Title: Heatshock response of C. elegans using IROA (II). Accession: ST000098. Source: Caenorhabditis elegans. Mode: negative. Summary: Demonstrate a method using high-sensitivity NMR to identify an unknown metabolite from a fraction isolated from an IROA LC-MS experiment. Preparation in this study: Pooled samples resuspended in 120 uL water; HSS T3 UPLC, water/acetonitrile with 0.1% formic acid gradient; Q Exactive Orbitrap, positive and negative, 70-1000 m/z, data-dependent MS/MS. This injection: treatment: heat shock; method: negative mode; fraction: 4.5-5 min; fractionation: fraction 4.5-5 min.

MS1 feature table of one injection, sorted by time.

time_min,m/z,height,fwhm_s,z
3.48,159.9278,5.6e4,6,-
3.48,174.9337,5.6e4,20,-
3.48,261.0144,5.5e4,5,-
3.48,158.9245,5.0e4,5,-
3.48,194.8919,4.7e4,41,-
3.48,138.8706,3.9e4,15,-
3.48,258.0044,3.3e4,6,-
3.48,183.0655,3.1e4,45,-
3.48,227.8936,2.2e4,24,-
3.50,282.0367,8.8e4,6,-
3.50,113.0608,3.9e4,130,-
3.50,275.0089,3.8e4,6,-
3.50,244.9385,2.5e4,34,-
3.50,130.8747,2.5e4,18,-
3.50,145.9299,2.1e4,31,-
3.52,134.8748,1.1e5,21,-
3.52,170.8327,9.4e4,23,-
3.52,174.9652,4.7e4,44,-
3.52,174.8644,4.1e4,36,-
3.52,130.0869,3.0e4,7,-
3.52,127.0492,2.3e4,10,-
3.54,228.7978,2.8e4,20,-
3.54,174.8284,2.1e4,12,-
3.56,112.9819,1.1e5,19,-
3.56,162.9819,1.1e5,10,-
3.56,118.9922,8.7e4,10,-
3.56,365.8827,7.3e4,40,-
3.56,118.9659,5.7e4,138,-
3.56,188.8933,4.6e4,23,-
3.56,144.0475,2.5e4,32,-
3.56,229.1071,2.2e4,12,-
3.58,175.0402,8.5e4,8,-
3.58,174.9801,5.4e4,18,-
3.58,158.9280,3.5e4,45,-
3.58,433.8704,2.9e4,37,-
3.58,140.8676,2.6e4,19,-
3.60,106.0503,5.2e4,10,-
3.60,237.0106,3.5e4,5,-
3.60,112.0153,3.4e4,38,-
3.60,127.0761,3.2e4,45,-
3.60,142.9747,2.1e4,15,-
3.62,163.0245,4.0e4,10,-
3.62,222.9608,2.1e4,24,-
3.64,129.9754,3.4e5,39,-
3.64,112.9989,1.4e5,12,-
3.64,83.0364,1.2e5,17,-
3.64,112.9735,8.7e4,17,-
3.64,84.9908,8.3e4,127,-
3.64,392.1420,6.8e4,6,-
3.64,391.1384,6.1e4,6,-
3.64,218.9814,5.2e4,25,-
3.64,170.9441,4.5e4,45,-
3.64,119.9466,3.5e4,44,-
3.64,89.0158,3.5e4,9,-
3.64,150.0416,3.2e4,5,-
3.64,128.0098,3.1e4,18,-
3.64,154.9956,3.0e4,43,-
3.64,168.9889,2.3e4,30,-
3.64,100.9054,2.2e4,10,-
3.66,248.0531,3.9e5,5,-
3.66,257.0833,3.3e5,5,-
3.66,107.0536,2.2e5,11,-
3.66,180.0660,1.7e5,5,-
3.66,256.0800,1.7e5,5,-
3.66,157.0112,1.6e5,9,-
3.66,171.0270,1.6e5,11,-
3.66,189.0961,1.3e5,5,-
3.66,197.9624,9.9e4,8,-
3.66,174.9768,4.8e4,7,-
3.66,112.9908,4.6e4,27,-
3.66,112.0041,3.9e4,35,-
3.66,111.0084,3.4e4,15,-
3.66,136.9831,2.6e4,44,-
3.66,164.0348,2.3e4,21,-
3.66,213.0762,2.1e4,12,-
3.68,147.0658,4.0e5,5,-
3.68,133.0502,2.8e5,5,-
3.68,100.0045,1.8e5,22,-
3.68,72.9930,1.1e5,20,-
3.68,158.0817,2.8e4,44,-
3.70,191.0191,3.0e5,6,-
3.70,90.9948,5.7e4,27,-
3.70,232.9505,3.4e4,5,-
3.70,138.0276,2.6e4,30,-
3.70,77.0154,2.5e4,26,-
3.70,308.9059,2.3e4,28,-
3.72,617.1479,3.3e5,5,-
3.72,137.0352,2.3e5,9,-
3.72,204.9559,2.0e5,25,-
3.72,230.9550,1.4e5,22,-
3.72,172.0611,3.5e4,8,-
3.72,184.0244,3.0e4,6,-
3.74,370.1247,1.3e5,6,-
3.74,322.1092,7.6e4,6,-
3.74,371.1285,7.3e4,6,-
3.74,115.0035,4.7e4,18,-
3.74,111.0087,4.0e4,11,-
3.75,161.0450,5.0e5,6,1
3.75,134.0468,4.2e5,6,-
3.75,139.0636,3.1e5,6,-
3.75,390.1153,1.5e5,6,-
3.75,153.0314,1.4e5,9,-
3.75,138.0602,7.3e4,5,-
3.78,329.0916,3.2e5,4,-
3.78,84.0092,1.4e5,20,-
3.78,167.8771,5.1e4,20,-
3.78,127.0033,4.8e4,35,-
3.78,169.8769,4.6e4,19,-
3.78,126.0193,3.9e4,26,-
3.78,145.0866,3.9e4,62,-
3.78,123.0197,3.3e4,26,-
3.78,162.0191,3.1e4,40,-
3.78,158.0453,2.8e4,12,-
3.78,192.0232,2.7e4,7,-
3.79,178.9568,5.6e5,5,-
3.79,381.0653,4.6e5,3,-
3.79,140.0471,4.4e5,5,-
3.79,135.0303,4.1e5,5,-
3.79,313.0830,3.5e5,4,-
3.79,147.0294,3.3e5,6,-
3.79,279.1097,2.4e5,6,-
3.79,173.0453,1.4e5,7,-
3.79,180.0657,9.8e4,5,-
3.79,306.0504,7.7e4,6,-
3.79,205.0710,7.7e4,8,-
3.79,267.0913,7.5e4,5,-
3.79,180.9525,7.2e4,8,-
3.79,206.9517,4.9e4,14,-
3.79,215.0091,4.6e4,69,-
3.79,113.0357,4.5e4,21,-
3.79,130.0141,3.8e4,21,-
3.79,110.0247,3.6e4,24,-
3.81,268.7780,5.3e5,56,-
3.81,389.0948,5.0e5,5,-
3.81,388.0916,2.6e5,5,-
3.81,387.0882,1.4e5,5,-
3.81,91.0010,7.7e4,28,-
3.81,71.0137,7.4e4,19,-
3.81,384.0782,6.4e4,11,-
3.83,85.0296,2.5e5,4,-
3.83,153.0860,1.4e5,6,-
3.83,74.0238,1.1e5,18,-
3.83,96.0095,3.2e4,19,-
3.83,144.9913,2.9e4,56,-
3.85,196.0468,1.3e5,5,-
3.85,158.9113,4.7e4,19,-
3.85,160.9109,4.5e4,22,-
3.85,157.0864,4.2e4,128,-
3.85,112.9920,3.4e4,13,-
3.85,197.0813,3.1e4,51,-
3.87,318.1416,6.3e5,5,-
3.87,361.0634,6.2e5,5,-
3.87,142.0505,3.4e5,4,-
3.87,148.0704,2.5e5,5,-
3.87,311.1076,2.2e5,4,-
3.87,283.0674,1.9e5,5,-
3.87,127.0146,1.6e5,8,-
3.87,112.9895,1.2e5,57,-
3.87,233.9298,3.4e4,11,-
3.87,87.9255,3.0e4,11,-
3.87,220.9651,2.8e4,11,-
3.87,300.9012,2.7e4,9,-
3.89,145.0502,5.2e5,7,-
3.89,201.1238,1.6e5,4,-
3.89,385.0799,1.3e5,7,-
3.89,427.1440,9.7e4,3,-
3.89,386.0839,9.0e4,7,-
3.89,293.1156,4.9e4,13,-
3.89,111.0084,3.7e4,6,-
3.89,122.0356,2.7e4,9,-
3.89,136.0399,2.7e4,8,-
3.91,409.0502,4.1e5,5,-
3.91,348.0866,3.7e5,3,-
3.91,420.0872,3.5e5,3,-
3.91,408.1029,2.4e5,3,-
3.91,410.0537,2.3e5,5,-
3.91,197.0599,1.9e5,8,-
3.91,182.8365,1.4e5,24,-
3.91,191.0392,1.0e5,8,-
3.91,187.1082,5.3e4,5,-
3.91,99.0456,4.5e4,19,-
3.91,190.0795,4.4e4,5,-
3.91,248.9086,4.0e4,9,-
3.91,197.1030,3.8e4,5,-
3.91,170.9440,3.2e4,9,-
3.91,110.9430,2.7e4,9,-
3.93,395.0589,4.5e5,5,-
3.93,132.8675,2.9e5,11,-
3.93,190.0365,2.5e5,9,-
3.93,396.0625,2.4e5,5,-
3.93,129.9754,2.0e5,20,-
3.93,326.9022,1.8e5,13,-
3.93,134.8648,1.5e5,11,-
3.93,384.9343,4.8e4,12,-
3.93,357.1227,4.0e4,5,-
3.93,140.0349,3.2e4,59,-
3.93,170.8703,2.9e4,8,-
3.93,336.8576,2.8e4,7,-
3.95,257.0771,6.7e5,6,-
3.95,379.0616,6.7e5,5,1
3.95,391.1019,6.5e5,5,-
3.95,388.0917,2.7e5,4,-
3.95,267.1106,2.6e5,4,-
3.95,446.0454,1.4e5,5,-
3.95,139.0145,1.4e5,6,-
3.95,162.0526,1.2e5,5,-
3.95,293.0537,1.2e5,6,-
3.95,458.0855,1.1e5,5,-
3.95,196.0566,9.3e4,9,-
3.95,260.1327,8.7e4,7,-
3.95,294.0569,6.8e4,7,-
3.97,135.0481,6.5e5,5,-
3.97,389.0952,3.8e5,5,-
3.97,180.0660,3.3e5,4,-
3.97,189.0962,3.2e5,4,-
3.97,188.0926,2.3e5,5,-
3.97,119.0531,2.1e5,5,-
3.97,121.0627,2.1e5,5,-
3.97,154.0696,2.0e5,4,-
3.97,153.0165,1.6e5,4,-
3.97,119.0648,1.4e5,5,-
3.97,112.9816,1.1e5,41,-
3.97,174.9814,8.2e4,6,-
3.97,167.0344,5.7e4,5,-
3.97,174.9313,4.7e4,12,-
3.97,528.1391,4.6e4,6,-
3.97,189.9309,3.6e4,9,-
3.97,90.9338,3.3e4,12,-
3.97,192.9281,3.2e4,11,-
3.97,162.8929,2.8e4,8,-
3.97,191.1073,2.7e4,8,-
3.97,138.9065,2.6e4,7,-
3.97,163.0396,2.5e4,9,-
3.97,179.0707,2.3e4,9,-
3.99,394.0530,6.0e5,4,-
3.99,156.0676,5.8e5,5,-
3.99,152.0541,5.6e5,4,1
3.99,407.0965,5.1e5,4,-
3.99,306.0932,3.7e5,5,-
3.99,405.0897,3.7e5,5,-
3.99,263.1126,2.6e5,5,-
3.99,116.0461,2.2e5,5,-
3.99,404.0867,1.3e5,5,-
3.99,274.1490,1.1e5,6,-
3.99,136.8627,6.6e4,11,-
4.01,406.0932,4.7e5,4,-
4.01,139.0396,1.5e5,6,-
4.01,251.1145,1.1e5,6,-
4.01,152.0826,1.1e5,7,-
4.01,215.0536,7.8e4,19,-
4.01,302.0839,4.7e4,7,-
4.01,446.9043,4.0e4,11,-
4.01,174.9653,3.5e4,11,-
4.01,205.9313,3.0e4,9,-
4.03,303.0821,4.3e5,5,-
4.03,478.1743,4.2e5,5,-
4.03,313.1159,4.0e5,6,-
4.03,312.1125,2.9e5,5,-
4.03,304.0858,2.1e5,7,-
4.03,125.0353,1.3e5,7,-
4.03,381.1031,1.2e5,7,-
4.03,88.0042,1.0e5,67,-
4.05,477.1710,5.1e5,5,-
4.05,343.0792,4.9e5,6,-
4.05,349.1101,4.1e5,4,-
4.05,409.0503,3.4e5,5,-
4.05,348.0867,3.3e5,5,-
4.05,143.0345,2.6e5,6,-
4.05,419.0839,2.6e5,5,-
4.05,185.0440,1.0e5,11,-
4.07,326.1226,6.8e5,5,-
4.07,112.0404,6.1e5,5,-
4.07,310.0010,5.6e5,6,-
4.07,309.0757,5.6e5,5,-
4.07,239.0819,4.6e5,5,-
4.07,340.1704,4.0e5,5,-
4.07,308.0724,3.6e5,5,-
4.07,327.1266,3.6e5,6,-
4.07,318.0279,3.0e5,5,-
4.07,189.0962,2.9e5,3,-
4.07,339.1668,2.5e5,6,-
4.07,236.0919,2.3e5,5,-
4.07,370.0425,2.1e5,5,-
4.07,134.0465,2.0e5,19,-
4.07,219.0867,1.9e5,6,-
4.07,188.0925,1.9e5,6,-
4.07,217.0708,1.8e5,6,-
4.07,299.0760,1.7e5,5,-
4.07,205.1075,1.5e5,5,-
4.07,368.0325,1.2e5,5,-
4.07,236.8168,1.2e5,7,-
4.07,266.1024,1.0e5,35,-
4.07,291.1085,8.5e4,5,-
4.07,430.0029,8.0e4,5,-
4.07,155.0345,7.3e4,43,-
4.07,387.0186,5.9e4,8,-
4.09,96.9700,6.7e5,36,-
4.09,300.0454,6.1e5,5,-
4.09,319.0310,5.5e5,5,-
4.09,156.0750,5.0e5,3,-
4.09,438.1041,4.5e5,5,-
4.09,178.8395,4.5e5,32,-
4.09,168.0847,4.3e5,3,-
4.09,362.0159,4.0e5,5,-
4.09,203.0919,4.0e5,7,-
4.09,190.0503,3.8e5,4,-
4.09,371.0459,3.6e5,5,-
4.09,353.1123,3.3e5,6,-
4.09,169.0880,3.2e5,3,-
4.09,354.1156,3.2e5,6,-
4.09,117.0192,3.1e5,6,-
4.09,155.0715,2.8e5,5,-
4.09,301.0497,2.8e5,5,-
4.09,257.0778,2.7e5,3,-
4.09,125.0240,2.7e5,6,-
4.09,180.0659,2.7e5,3,-
4.09,311.0044,2.4e5,5,-
4.09,437.1016,2.2e5,8,-
4.09,231.0865,2.0e5,5,-
4.09,363.0191,1.7e5,5,-
4.09,184.9908,1.4e5,7,-
4.09,147.0294,1.4e5,5,-
4.09,131.0441,1.4e5,7,-
4.09,278.0509,1.3e5,5,-
4.09,133.0138,1.2e5,6,-
4.09,213.0761,1.2e5,7,-
4.09,234.8171,1.2e5,5,-
4.09,111.0072,1.1e5,5,-
4.09,287.0811,1.1e5,5,-
4.09,142.8818,1.0e5,7,-
4.09,125.0604,9.2e4,4,-
4.09,139.0033,9.2e4,7,-
4.09,130.0408,9.1e4,7,-
4.09,158.0454,8.7e4,7,-
4.09,153.0189,8.0e4,9,-
4.09,126.0274,7.9e4,7,-
4.11,162.0847,4.3e5,6,-
4.11,257.0887,3.4e5,4,-
4.11,160.0691,2.1e5,5,-
4.11,112.9823,8.9e4,14,-
4.11,187.9413,5.3e4,86,-
4.13,219.0768,6.7e5,8,-
4.13,230.1135,5.3e5,8,-
4.13,234.0637,5.3e5,7,-
4.13,243.0925,4.8e5,5,-
4.13,194.0677,4.6e5,5,-
4.13,220.0801,3.5e5,7,-
4.13,201.0912,3.3e5,5,-
4.13,229.1102,3.2e5,7,-
4.13,242.0893,2.9e5,5,-
4.13,235.0664,2.2e5,6,-
4.13,227.0529,1.5e5,5,-
4.13,228.1069,1.2e5,7,-
4.13,287.0641,9.6e4,3,-
4.15,205.0717,5.2e5,8,-
4.15,361.0730,5.2e5,5,-
4.15,388.0726,4.1e5,3,-
4.15,310.9300,3.0e5,26,-
4.15,297.1265,1.9e5,3,-
4.15,296.1236,1.0e5,7,-
4.15,372.9002,8.3e4,3,-
4.15,174.9630,8.2e4,23,-
4.15,110.0247,6.1e4,5,-
4.15,180.8990,5.8e4,23,-
4.15,256.9363,4.6e4,17,-
4.15,288.9355,4.4e4,19,-
4.15,151.0396,3.8e4,8,-
4.17,199.0064,6.0e5,5,-
4.17,225.0874,5.4e5,3,-
4.17,177.0763,2.3e5,9,-
4.17,152.0348,1.1e5,5,-
4.17,78.9578,6.0e4,9,-
4.17,191.9317,5.8e4,23,-
4.19,169.0501,2.2e5,9,-
4.19,360.7135,9.7e4,74,-
4.19,118.9659,5.1e4,15,-
4.20,354.0772,5.7e5,4,-
4.20,332.0952,5.7e5,6,-
4.20,341.1254,4.6e5,6,-
4.20,254.0792,3.6e5,6,-
4.20,318.0273,3.3e5,4,-
4.20,340.1222,3.2e5,6,-
4.20,333.0986,3.0e5,6,-
4.20,291.1068,2.9e5,3,-
4.20,263.1092,2.9e5,6,-
4.20,151.0985,2.3e5,7,-
4.20,302.0550,2.2e5,4,-
4.20,262.1058,1.9e5,6,-
4.20,147.0851,1.8e5,7,-
4.20,281.0980,1.7e5,6,-
4.20,255.0826,1.7e5,4,-
4.20,256.0761,1.5e5,3,-
4.20,112.9991,1.4e5,6,-
4.20,339.1187,1.4e5,4,-
4.20,362.7131,1.1e5,42,-
4.20,221.0833,1.0e5,7,-
4.20,265.1062,9.6e4,4,-
4.20,290.1283,9.2e4,6,-
4.20,261.1026,6.6e4,4,-
4.20,114.0194,6.5e4,43,-
